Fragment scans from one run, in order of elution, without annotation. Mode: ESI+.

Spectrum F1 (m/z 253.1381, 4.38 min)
- 253.1391, 1000
- 209.1170, 528
- 230.0086, 443
- 171.1167, 335
- 143.0333, 307
- 167.1036, 307
- 243.1025, 297
- 199.0728, 283
- 123.1142, 278
- 223.1143, 269
- 149.1322, 250
- 105.0712, 236
- 175.1100, 236
- 245.0739, 231
- 225.1597, 222
- 192.1089, 217
- 208.1802, 193
- 213.0470, 193
- 167.1411, 189
- 169.0609, 189
- 234.1624, 189
- 147.1108, 179
- 219.1027, 175
- 192.1420, 156
- 209.1635, 146
- 251.2250, 137
- 125.0941, 123
- 209.0915, 123
- 240.1141, 113
- 234.9030, 76
- 220.1143, 71

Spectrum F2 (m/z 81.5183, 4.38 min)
- 79.0169, 1000
- 79.5207, 679

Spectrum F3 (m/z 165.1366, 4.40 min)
- 138.1255, 1000
- 111.1151, 851
- 165.1375, 398
- 139.1287, 252
- 82.0663, 215
- 111.0875, 212
- 93.0640, 201
- 137.0932, 193
- 145.9303, 190
- 149.0944, 190
- 142.9523, 186
- 96.0765, 182
- 125.9816, 172
- 122.1026, 146
- 85.9461, 99

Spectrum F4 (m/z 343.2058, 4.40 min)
- 343.2092, 1000
- 273.0996, 672
- 236.0955, 437
- 199.1289, 412
- 314.1217, 344
- 301.1080, 319
- 322.1192, 302
- 227.0629, 294
- 150.0924, 273
- 278.1859, 273
- 99.0459, 269
- 196.1128, 260
- 162.0721, 256
- 287.1465, 256
- 141.0928, 252
- 191.1749, 244
- 279.1893, 244
- 307.2008, 244
- 103.0449, 235
- 163.0761, 235
- 180.1337, 235
- 191.1060, 235
- 240.2220, 235
- 334.1707, 235
- 172.0290, 231
- 228.1228, 231
- 164.1263, 227
- 173.0826, 227
- 252.2163, 227
- 311.1341, 227
- 315.2056, 227
- 169.1178, 219
- 311.1657, 219
- 325.1697, 219
- 325.2016, 219
- 341.4030, 219

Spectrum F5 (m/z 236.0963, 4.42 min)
- 236.0964, 1000
- 227.0538, 216
- 173.1292, 91
- 209.0494, 82
- 203.0972, 80
- 171.1003, 79
- 171.0619, 76
- 165.0187, 75
- 187.0721, 75
- 178.1331, 71
- 223.1066, 71
- 185.0794, 70
- 179.0401, 69
- 197.9791, 66
- 101.0605, 65
- 195.0969, 62
- 130.0415, 61
- 192.0537, 60
- 227.1079, 56
- 170.0041, 55
- 220.0582, 54
- 97.0985, 53
- 183.1135, 53
- 217.0746, 53
- 125.0990, 52
- 210.0491, 52
- 93.0698, 50
- 191.1006, 48
- 201.1214, 48
- 202.0802, 48
- 217.0365, 47
- 231.0571, 46

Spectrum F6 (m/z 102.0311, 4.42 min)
- 88.0220, 1000
- 79.0154, 673
- 97.0295, 315
- 100.0297, 282
- 91.0268, 131
- 100.1323, 55
- 75.0110, 50
- 100.1184, 33

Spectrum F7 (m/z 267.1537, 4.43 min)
- 267.1548, 1000
- 196.9750, 204
- 248.1461, 201
- 236.0329, 198
- 250.1503, 198
- 265.0729, 195
- 209.0511, 192
- 251.1618, 192
- 139.0506, 189
- 225.1476, 189
- 94.0671, 174
- 207.0760, 171
- 145.0996, 168
- 191.0676, 162
- 199.2075, 162
- 223.1423, 162
- 245.1485, 159
- 97.0966, 153
- 98.9805, 153
- 109.0662, 147
- 245.0115, 147
- 202.1085, 144
- 236.0941, 144
- 237.0851, 144
- 125.0928, 141
- 192.0096, 141
- 133.0937, 135
- 173.1245, 132
- 211.0963, 132
- 163.1029, 126
- 205.1240, 126
- 227.0600, 123
- 161.0632, 117
- 131.0843, 108
- 205.0989, 99
- 208.0624, 90

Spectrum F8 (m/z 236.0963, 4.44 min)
- 236.0965, 1000
- 227.0613, 404
- 224.0980, 298
- 124.0303, 268
- 187.0615, 257
- 217.0984, 249
- 179.0377, 245
- 178.1231, 241
- 219.1425, 241
- 97.0989, 238
- 219.1029, 234
- 213.0908, 230
- 160.0320, 226
- 222.0914, 226
- 125.0987, 223
- 205.1163, 223
- 177.0884, 219
- 152.0079, 204
- 99.9911, 200
- 209.0443, 193
- 149.1384, 189
- 126.1002, 185
- 135.0828, 181
- 159.1194, 181
- 169.1206, 181
- 183.1084, 166
- 231.0453, 166
- 195.1027, 162
- 154.9717, 155
- 201.0802, 155
- 161.0988, 151
- 190.9468, 151

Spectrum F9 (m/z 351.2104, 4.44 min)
- 351.2149, 1000
- 349.1910, 245
- 305.1953, 117
- 256.1290, 111
- 97.0261, 102
- 257.1046, 98
- 276.1585, 97
- 137.1004, 92
- 308.1613, 91
- 119.0867, 89
- 155.1031, 89
- 209.0629, 89
- 282.0938, 89
- 109.1100, 88
- 339.6549, 88
- 106.8845, 83
- 167.0950, 83
- 190.0678, 83
- 199.0674, 83
- 313.2833, 83
- 314.0094, 83
- 343.1742, 83
- 179.1096, 82
- 181.0245, 82
- 295.2365, 82
- 270.1752, 80
- 270.2144, 80
- 205.0336, 78
- 333.2227, 78
- 136.0375, 75
- 277.2212, 75
- 95.0892, 74
- 167.0692, 71
- 219.1471, 71
- 334.1898, 71
- 292.0886, 69

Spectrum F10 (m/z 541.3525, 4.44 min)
- 117.0546, 1000
- 539.3049, 835
- 541.3604, 632
- 233.1375, 626
- 175.1005, 604
- 225.1539, 483
- 539.2463, 478
- 440.6662, 472
- 117.0905, 461
- 183.8876, 434
- 301.1132, 417
- 102.0756, 412
- 139.0766, 412
- 498.5986, 390
- 201.7723, 385
- 489.4756, 385
- 498.5008, 379
- 155.0981, 374
- 295.2092, 363
- 395.4839, 363
- 500.4608, 363
- 361.6745, 352
- 516.5090, 352
- 145.1022, 346
- 210.1088, 346
- 290.2254, 346
- 325.1882, 346
- 137.0561, 341
- 383.1770, 341
- 509.8095, 335
- 177.1148, 330
- 195.1111, 324
- 308.1299, 324
- 375.1820, 324
- 133.0824, 319
- 235.0955, 319

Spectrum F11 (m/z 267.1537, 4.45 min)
- 229.1132, 1000
- 206.0980, 914
- 250.1444, 886
- 109.0996, 872
- 176.9983, 872
- 139.1165, 858
- 227.1143, 843
- 236.0180, 843
- 248.0806, 843
- 209.1175, 814
- 149.0096, 800
- 191.1423, 771
- 209.0802, 771
- 238.0618, 758
- 163.1794, 743
- 111.0771, 700
- 123.0879, 700
- 225.0464, 657
- 147.1182, 643
- 225.1420, 643
- 199.0281, 615
- 231.1421, 586
- 251.9608, 571
- 260.1420, 571
- 121.0998, 557
- 249.1884, 557
- 97.0967, 543
- 249.1538, 543
- 233.1100, 486
- 165.0841, 443
- 206.2066, 257
- 168.1102, 243

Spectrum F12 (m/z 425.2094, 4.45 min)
- 425.2137, 1000
- 423.2553, 467
- 423.1942, 333
- 135.0804, 297
- 423.2264, 282
- 149.1019, 224
- 277.0224, 218
- 239.1224, 215
- 105.0815, 209
- 406.2545, 209
- 121.0276, 200
- 407.2363, 182
- 416.2841, 182
- 212.1012, 176
- 341.0685, 176
- 197.1010, 173
- 189.0512, 170
- 418.2396, 170
- 423.3224, 170
- 167.0708, 167
- 265.1381, 167
- 150.1000, 164
- 314.2316, 164
- 401.1321, 164
- 175.1128, 161
- 239.0947, 161
- 287.2111, 161
- 221.1404, 158
- 325.1738, 158
- 157.1148, 155
- 293.1406, 155
- 132.0535, 151
- 216.0177, 151
- 269.1000, 151
- 281.0751, 151
- 341.1420, 151

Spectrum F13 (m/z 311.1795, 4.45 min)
- 139.1142, 1000
- 291.1234, 712
- 293.2143, 674
- 273.1833, 583
- 184.1710, 561
- 257.1110, 553
- 239.1290, 515
- 275.2042, 507
- 202.1088, 477
- 99.0480, 447
- 185.1284, 447
- 216.0996, 447
- 271.1018, 447
- 109.0965, 439
- 213.1634, 439
- 217.1658, 439
- 177.0990, 432
- 195.1361, 432
- 295.2229, 432
- 170.1264, 424
- 185.0147, 424
- 190.1144, 424
- 123.0768, 417
- 151.0989, 417
- 157.1023, 417
- 292.1702, 417
- 149.0898, 409
- 257.1812, 409
- 276.2048, 409
- 152.1233, 401
- 198.1222, 401
- 231.1360, 401
- 242.1201, 401
- 288.6971, 401
- 309.2033, 401
- 269.1359, 379

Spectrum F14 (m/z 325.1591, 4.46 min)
- 325.1613, 1000
- 291.2028, 421
- 323.1656, 337
- 309.2245, 319
- 93.0662, 267
- 187.1161, 267
- 145.0472, 263
- 309.1693, 246
- 133.0940, 239
- 293.0727, 235
- 191.1065, 232
- 208.1059, 232
- 180.0993, 225
- 197.1124, 225
- 233.1102, 225
- 306.2419, 225
- 95.0834, 218
- 154.1226, 218
- 238.7688, 214
- 207.0335, 211
- 271.0987, 211
- 315.1569, 211
- 230.0935, 207
- 121.0693, 203
- 135.1106, 203
- 193.0954, 200
- 205.1165, 197
- 236.1802, 197
- 296.1677, 189
- 173.0935, 182
- 279.0869, 182
- 290.1837, 182
- 305.1573, 182
- 238.0589, 179
- 212.0695, 175
- 177.1282, 172

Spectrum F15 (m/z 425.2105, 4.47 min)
- 425.2143, 1000
- 180.1821, 354
- 423.2603, 325
- 415.2050, 305
- 423.2661, 285
- 109.1038, 269
- 223.0916, 261
- 324.0705, 261
- 314.1860, 253
- 373.2034, 253
- 153.0896, 249
- 340.1578, 249
- 141.0860, 245
- 366.2691, 245
- 231.1756, 237
- 286.1060, 237
- 121.0627, 229
- 211.0958, 229
- 232.0752, 229
- 277.8514, 229
- 279.1201, 229
- 295.1718, 229
- 364.1468, 229
- 422.2688, 229
- 151.0746, 225
- 205.0480, 225
- 273.0356, 225
- 371.2298, 225
- 380.1717, 225
- 399.2094, 225
- 107.0452, 221
- 199.1518, 221
- 423.2431, 221
- 177.0514, 213
- 270.1230, 213
- 382.7216, 213

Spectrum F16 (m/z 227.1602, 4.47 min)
- 227.1619, 1000
- 109.1019, 658
- 184.9797, 451
- 145.0903, 357
- 203.1075, 357
- 119.0434, 342
- 191.0445, 342
- 204.0859, 342
- 151.1162, 326
- 175.1077, 326
- 175.1471, 321
- 127.1125, 316
- 97.0615, 311
- 95.0844, 306
- 145.9547, 301
- 161.1317, 295
- 169.1208, 295
- 185.0988, 295
- 151.0501, 275
- 161.9716, 275
- 188.1277, 275
- 186.9854, 270
- 193.1562, 254
- 210.1465, 254
- 109.0664, 249
- 176.0993, 249
- 187.1149, 249
- 127.0766, 244
- 194.1311, 244
- 95.0485, 238
- 186.9582, 238
- 185.0582, 233
- 224.0416, 233
- 146.1062, 228
- 208.0973, 223
- 149.0972, 218

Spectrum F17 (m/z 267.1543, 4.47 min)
- 267.1535, 1000
- 179.0698, 197
- 246.0724, 197
- 233.1315, 192
- 98.9889, 170
- 131.0879, 170
- 172.1077, 170
- 227.1894, 170
- 248.1341, 167
- 135.0759, 162
- 194.1006, 162
- 226.1219, 156
- 107.0863, 153
- 113.0556, 153
- 250.1414, 151
- 135.1222, 145
- 202.9020, 145
- 133.1009, 142
- 93.0719, 140
- 153.1290, 140
- 184.0929, 140
- 187.0344, 140
- 210.0455, 134
- 206.1124, 131
- 204.9284, 129
- 97.0576, 126
- 249.1477, 126
- 110.9724, 123
- 175.0392, 123
- 249.1792, 121
- 196.1161, 118
- 99.0778, 110
- 220.2004, 110
- 149.0170, 101
- 209.1149, 99
- 210.1898, 99

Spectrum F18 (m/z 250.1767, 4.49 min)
- 250.1763, 1000
- 229.1056, 428
- 85.0684, 301
- 178.0778, 288
- 162.0400, 284
- 131.0105, 263
- 163.1166, 263
- 167.0707, 250
- 125.0922, 246
- 240.1146, 237
- 228.1113, 233
- 186.0640, 229
- 204.0774, 229
- 206.0782, 229
- 192.1314, 225
- 145.1071, 216
- 107.0802, 212
- 135.1176, 203
- 127.1148, 195
- 187.9146, 191
- 193.0179, 191
- 237.1426, 191
- 131.0788, 174
- 162.1236, 165
- 243.0905, 165
- 247.0975, 161
- 205.1906, 153
- 231.0909, 153
- 167.1054, 144
- 187.0834, 140
- 234.1415, 140
- 227.0635, 97
- 205.1250, 76

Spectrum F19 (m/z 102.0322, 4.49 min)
- 88.0213, 1000
- 79.0171, 699
- 97.0269, 666
- 82.0220, 244
- 100.0290, 178
- 91.0250, 109
- 84.9546, 104
- 92.0323, 37

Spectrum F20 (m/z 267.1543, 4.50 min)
- 267.1558, 1000
- 193.1313, 288
- 247.1100, 251
- 155.1081, 232
- 217.1074, 232
- 221.0902, 232
- 153.1044, 229
- 163.0728, 225
- 187.1352, 221
- 227.0905, 218
- 109.0727, 214
- 248.1592, 214
- 234.1080, 210
- 256.0942, 210
- 249.1549, 207
- 213.0561, 203
- 237.1355, 203
- 143.0883, 199
- 184.9905, 199
- 229.0441, 199
- 123.0813, 196
- 157.0575, 196
- 185.1259, 196
- 227.0575, 196
- 236.1466, 196
- 259.1352, 196
- 203.0268, 188
- 233.1892, 181
- 244.0876, 181
- 149.0996, 177
- 151.0012, 173
- 246.0505, 170
- 157.0775, 166
- 245.0743, 166
- 192.0928, 162
- 265.1415, 159

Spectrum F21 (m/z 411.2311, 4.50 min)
- 411.2349, 1000
- 409.2532, 303
- 409.2203, 267
- 350.1483, 217
- 409.2830, 217
- 387.0713, 205
- 309.1651, 199
- 302.1193, 187
- 139.1190, 184
- 149.0583, 184
- 385.2918, 181
- 393.2551, 181
- 219.1768, 175
- 203.0693, 172
- 385.1746, 172
- 347.0900, 169
- 223.1428, 166
- 402.1974, 166
- 375.2093, 163
- 165.0868, 160
- 255.1046, 160
- 295.2368, 160
- 189.1252, 157
- 344.0968, 157
- 358.2462, 154
- 370.2833, 154
- 398.7006, 154
- 105.0713, 151
- 275.1146, 151
- 293.1919, 151
- 241.0190, 148
- 291.1881, 148
- 391.2150, 148
- 195.1056, 145
- 380.1174, 145
- 109.0997, 142

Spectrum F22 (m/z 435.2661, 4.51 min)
- 435.2726, 1000
- 433.2351, 490
- 415.2308, 344
- 417.2187, 273
- 227.1242, 177
- 395.1076, 177
- 339.1049, 166
- 153.0526, 158
- 115.0727, 151
- 389.1884, 151
- 197.1514, 141
- 118.0898, 134
- 287.1976, 134
- 350.0810, 134
- 102.0917, 132
- 377.4019, 132
- 416.2376, 132
- 418.2641, 132
- 125.0954, 130
- 225.1002, 130
- 207.1136, 128
- 269.1131, 128
- 397.2252, 126
- 398.3070, 126
- 186.0883, 124
- 202.1049, 124
- 389.2826, 124
- 403.1996, 124
- 343.1272, 122
- 360.1848, 122
- 191.0376, 120
- 159.0566, 118
- 171.1014, 118
- 189.1084, 118
- 321.1632, 118
- 416.3086, 118

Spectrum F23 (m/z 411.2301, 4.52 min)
- 409.2242, 1000
- 304.1184, 650
- 394.2303, 609
- 255.1553, 473
- 123.0811, 418
- 211.0892, 418
- 151.0720, 411
- 217.0867, 411
- 354.2566, 404
- 95.0834, 390
- 281.1586, 390
- 209.0515, 377
- 408.7737, 377
- 202.1117, 370
- 327.1256, 370
- 372.1313, 370
- 127.1080, 356
- 317.1064, 356
- 337.1689, 356
- 383.1824, 356
- 135.0758, 349
- 235.1382, 349
- 179.1070, 343
- 310.2086, 343
- 321.9519, 343
- 243.1587, 336
- 403.1796, 336
- 159.0993, 329
- 165.0918, 329
- 267.0959, 329
- 251.1212, 322
- 310.2776, 322
- 278.0868, 315
- 247.0816, 308
- 368.2293, 308
- 384.1516, 308

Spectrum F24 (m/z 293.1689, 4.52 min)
- 293.1732, 1000
- 123.0415, 490
- 148.0939, 490
- 171.1195, 384
- 263.1133, 338
- 169.0974, 303
- 228.0481, 303
- 271.1248, 303
- 291.1824, 303
- 264.1086, 298
- 109.0996, 288
- 199.1236, 283
- 273.1110, 283
- 235.1382, 278
- 197.0647, 273
- 236.0699, 273
- 214.7792, 263
- 277.1682, 263
- 183.0923, 252
- 236.1678, 247
- 111.0814, 242
- 291.1062, 242
- 259.1639, 237
- 280.1350, 237
- 175.1444, 232
- 189.0868, 232
- 277.2378, 232
- 223.1397, 227
- 271.2100, 227
- 275.1639, 227
- 83.0865, 222
- 261.1252, 222
- 287.1099, 217
- 137.0957, 212
- 151.0696, 212
- 243.0966, 202

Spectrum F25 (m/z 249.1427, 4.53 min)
- 249.1443, 1000
- 161.0608, 325
- 203.1088, 292
- 129.0992, 283
- 169.0559, 258
- 229.1824, 254
- 221.0693, 246
- 196.9864, 242
- 207.9736, 242
- 227.0962, 242
- 236.1402, 238
- 105.0692, 233
- 171.0777, 229
- 121.1020, 217
- 193.1173, 217
- 222.0587, 213
- 177.1307, 204
- 237.1229, 200
- 219.0970, 183
- 232.1992, 183
- 228.1111, 179
- 218.1024, 175
- 170.0874, 171
- 216.1112, 171
- 166.9483, 167
- 208.1689, 162
- 197.0507, 154
- 204.0714, 154
- 208.2177, 146
- 137.1283, 129
- 125.1165, 112
- 193.0564, 108
- 201.0378, 79
- 209.0082, 46
- 208.0397, 38

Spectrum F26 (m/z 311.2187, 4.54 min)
- 295.1935, 1000
- 291.2184, 961
- 123.1276, 880
- 133.1030, 880
- 290.1393, 867
- 298.0988, 867
- 291.1878, 840
- 262.1263, 827
- 241.1547, 814
- 235.1717, 800
- 217.0748, 774
- 211.0590, 760
- 276.1948, 760
- 141.0150, 747
- 266.2118, 747
- 277.1747, 747
- 129.0653, 734
- 236.1402, 720
- 251.2472, 720
- 264.0470, 720
- 99.0788, 693
- 156.1731, 693
- 244.1216, 693
- 259.0484, 640
- 293.2120, 627
- 135.0804, 614
- 214.0913, 614
- 237.1076, 614
- 123.0790, 587
- 128.1670, 587
- 222.0881, 587
- 252.0649, 587
- 250.1285, 573

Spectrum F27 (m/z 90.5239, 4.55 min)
- 79.0154, 1000
- 88.0210, 624
- 79.0268, 385
- 90.5229, 335
- 81.5197, 305
- 88.1672, 75
- 88.6332, 75

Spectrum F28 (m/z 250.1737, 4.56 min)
- 169.1182, 1000
- 195.0974, 923
- 137.0586, 908
- 188.0593, 892
- 233.1589, 877
- 233.2015, 753
- 147.0073, 738
- 239.0580, 692
- 204.1030, 677
- 217.1221, 661
- 161.0989, 630
- 222.1273, 600
- 215.1763, 538
- 195.0029, 492
- 225.0795, 492
- 231.1091, 477
- 233.0708, 477
- 202.9247, 461
- 202.0157, 400

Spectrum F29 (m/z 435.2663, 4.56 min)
- 435.2694, 1000
- 433.2586, 130
- 255.0284, 97
- 147.1208, 90
- 247.2164, 87
- 419.2273, 87
- 323.0673, 86
- 267.1612, 85
- 150.0747, 83
- 375.1747, 83
- 309.1651, 82
- 157.0961, 81
- 229.1436, 81
- 175.0498, 79
- 167.0668, 78
- 238.0958, 78
- 415.2352, 78
- 295.1582, 77
- 227.1255, 75
- 359.1396, 75
- 379.2837, 75
- 202.0921, 74
- 325.1670, 74
- 224.1429, 73
- 284.1469, 73
- 298.1817, 73
- 177.0541, 71
- 179.0725, 70
- 254.1107, 70
- 395.1242, 70
- 433.0709, 70
- 212.0667, 69
- 319.1906, 69
- 328.1995, 67
- 335.1878, 67
- 351.1472, 66

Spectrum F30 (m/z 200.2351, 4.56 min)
- 200.2365, 1000
- 158.9915, 287
- 157.0825, 242
- 189.0678, 208
- 180.9684, 205
- 198.0969, 202
- 172.1443, 193
- 115.9776, 190
- 159.0267, 171
- 115.9584, 168
- 143.0146, 168
- 97.0243, 159
- 109.9913, 159
- 121.0540, 150
- 181.9819, 150
- 172.1104, 144
- 141.9171, 138
- 99.9832, 131
- 181.1157, 128
- 138.9149, 116
- 175.9990, 116
- 114.9597, 113
- 169.0717, 104
- 183.0978, 98
- 189.0979, 80
- 107.0534, 70
- 189.9006, 61
- 118.0812, 40

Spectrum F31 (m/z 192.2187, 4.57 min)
- 192.2215, 1000
- 180.0833, 217
- 133.0688, 173
- 123.0438, 167
- 133.1032, 165
- 88.0141, 162
- 152.9494, 162
- 107.9676, 157
- 190.1009, 157
- 156.1783, 155
- 174.0664, 144
- 99.0778, 134
- 149.9319, 121
- 185.0988, 119
- 111.1171, 113
- 165.0510, 113
- 172.0765, 113
- 137.0539, 106
- 161.0571, 106
- 164.9769, 101
- 105.9689, 93
- 170.9583, 93
- 150.1245, 82
- 120.0553, 49

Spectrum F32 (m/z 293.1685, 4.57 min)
- 262.1299, 1000
- 94.0731, 975
- 99.0441, 951
- 169.0613, 839
- 193.1065, 802
- 275.1741, 778
- 183.0978, 766
- 277.0824, 766
- 275.1972, 753
- 123.0372, 741
- 277.1779, 741
- 124.0504, 704
- 151.1089, 704
- 274.1483, 704
- 121.1000, 691
- 265.1222, 691
- 135.1199, 679
- 248.0040, 654
- 291.1746, 654
- 137.0609, 642
- 211.8841, 629
- 272.1123, 617
- 193.0788, 605
- 233.0829, 605
- 235.1262, 580
- 182.1269, 556
- 245.1305, 543
- 277.1519, 531
- 218.1233, 519
- 219.1798, 519
- 249.0190, 519
- 288.2140, 494
- 243.1061, 469
- 271.1479, 469
- 233.1468, 457
- 270.0642, 420

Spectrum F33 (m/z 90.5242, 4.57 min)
- 88.0215, 1000
- 79.0171, 662
- 90.5234, 457
- 79.5156, 158
- 76.5132, 153
- 80.0329, 148
- 81.5158, 142
- 87.4995, 116
- 88.3243, 103
- 81.7765, 90
- 88.8526, 77
- 85.2448, 66
- 77.2234, 55

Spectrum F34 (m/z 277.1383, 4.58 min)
- 277.1407, 1000
- 221.1052, 346
- 221.0638, 330
- 245.0738, 324
- 238.1809, 313
- 153.0824, 307
- 176.9721, 307
- 189.0597, 302
- 135.1154, 296
- 213.1115, 291
- 266.1149, 291
- 132.1040, 274
- 212.9430, 268
- 149.0123, 257
- 220.1651, 251
- 256.1485, 240
- 157.0676, 235
- 237.1817, 235
- 201.0777, 229
- 219.0532, 229
- 216.2023, 207
- 135.0784, 201
- 221.1496, 201
- 247.0851, 201
- 243.1280, 196
- 236.0764, 173
- 211.9799, 168
- 157.0427, 162
- 249.1417, 162
- 262.1268, 162
- 99.9952, 117

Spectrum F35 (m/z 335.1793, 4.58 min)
- 335.1835, 1000
- 229.1028, 159
- 221.0756, 102
- 235.1599, 100
- 151.0478, 97
- 299.1415, 96
- 182.0169, 91
- 288.1230, 91
- 329.1594, 91
- 193.0458, 90
- 296.0857, 90
- 165.0613, 88
- 265.0835, 88
- 211.1070, 85
- 251.1342, 85
- 249.1071, 83
- 319.1836, 83
- 183.1141, 82
- 262.8426, 80
- 209.1180, 79
- 267.1581, 79
- 323.1643, 79
- 278.0939, 76
- 96.0876, 74
- 295.1892, 74
- 123.0925, 73
- 168.0743, 71
- 229.1317, 71
- 135.0853, 70
- 312.0661, 70
- 333.1579, 70
- 123.0439, 68
- 140.0762, 68
- 289.2321, 68
- 333.2040, 66
- 122.0349, 65

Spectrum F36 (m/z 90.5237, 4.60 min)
- 88.0221, 1000
- 79.0149, 312
- 79.0353, 227
- 88.0019, 155
- 82.0088, 146

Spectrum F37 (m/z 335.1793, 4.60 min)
- 335.1838, 1000
- 333.2021, 188
- 298.2402, 159
- 163.1618, 153
- 211.0950, 148
- 192.0735, 146
- 227.2135, 144
- 210.0918, 142
- 295.0967, 142
- 250.1384, 135
- 207.0336, 131
- 192.2225, 129
- 143.1098, 122
- 195.0307, 120
- 284.1234, 120
- 179.1445, 116
- 255.1778, 116
- 135.1176, 111
- 254.2789, 111
- 301.2276, 111
- 325.6697, 111
- 271.0857, 109
- 275.2039, 109
- 289.1135, 109
- 221.0933, 107
- 203.0864, 105
- 275.1709, 105
- 312.1891, 103
- 227.0846, 100
- 318.2407, 100
- 319.0869, 100
- 123.1167, 98
- 259.1001, 98
- 304.1187, 98
- 333.1613, 96
- 123.0328, 94

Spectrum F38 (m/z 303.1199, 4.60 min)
- 148.9869, 1000
- 227.1146, 311
- 143.1094, 307
- 243.0162, 302
- 301.1447, 302
- 150.0685, 284
- 162.1364, 284
- 297.0624, 284
- 233.1194, 262
- 137.0610, 249
- 85.0666, 240
- 138.0670, 236
- 267.0962, 236
- 138.1091, 231
- 279.2633, 231
- 226.2187, 227
- 284.1234, 227
- 225.1124, 222
- 267.2047, 222
- 191.0543, 218
- 301.3239, 218
- 125.0919, 213
- 251.0899, 213
- 208.1060, 209
- 99.0818, 200
- 150.9793, 200
- 245.0308, 169
- 277.1122, 169
- 138.1676, 147
- 168.9992, 147
- 285.1106, 147
- 220.0470, 133
- 266.1797, 133
- 151.1065, 116
- 166.0856, 116
- 253.8475, 116

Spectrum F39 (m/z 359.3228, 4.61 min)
- 240.2335, 1000
- 359.3270, 703
- 355.1093, 250
- 337.0984, 212
- 247.1210, 169
- 256.2281, 143
- 211.0989, 131
- 241.2307, 129
- 133.0986, 114
- 163.0805, 105
- 259.0905, 105
- 95.0912, 100
- 346.0965, 100
- 249.1793, 97
- 215.1325, 96
- 263.0943, 94
- 141.0672, 93
- 281.1623, 93
- 205.1365, 91
- 177.0886, 90
- 265.1252, 88
- 340.2608, 88
- 356.0949, 88
- 125.0900, 85
- 229.1121, 85
- 171.0988, 84
- 351.2069, 84
- 265.1347, 82
- 270.1755, 82
- 205.1935, 81
- 91.0535, 79
- 184.1821, 79
- 338.1165, 79
- 207.0680, 78
- 319.0896, 78
- 337.1620, 78

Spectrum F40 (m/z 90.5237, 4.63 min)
- 79.0161, 1000
- 88.0207, 411
- 82.0195, 371
- 87.0011, 317
- 88.0046, 287

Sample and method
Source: Homo sapiens
Mass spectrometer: maXis
Method: maXis Impact, ESI positive
Time: 4 months after first collection (Time2)
Material: hand skin swab
Extract: ethanol-water (1:1)
Title: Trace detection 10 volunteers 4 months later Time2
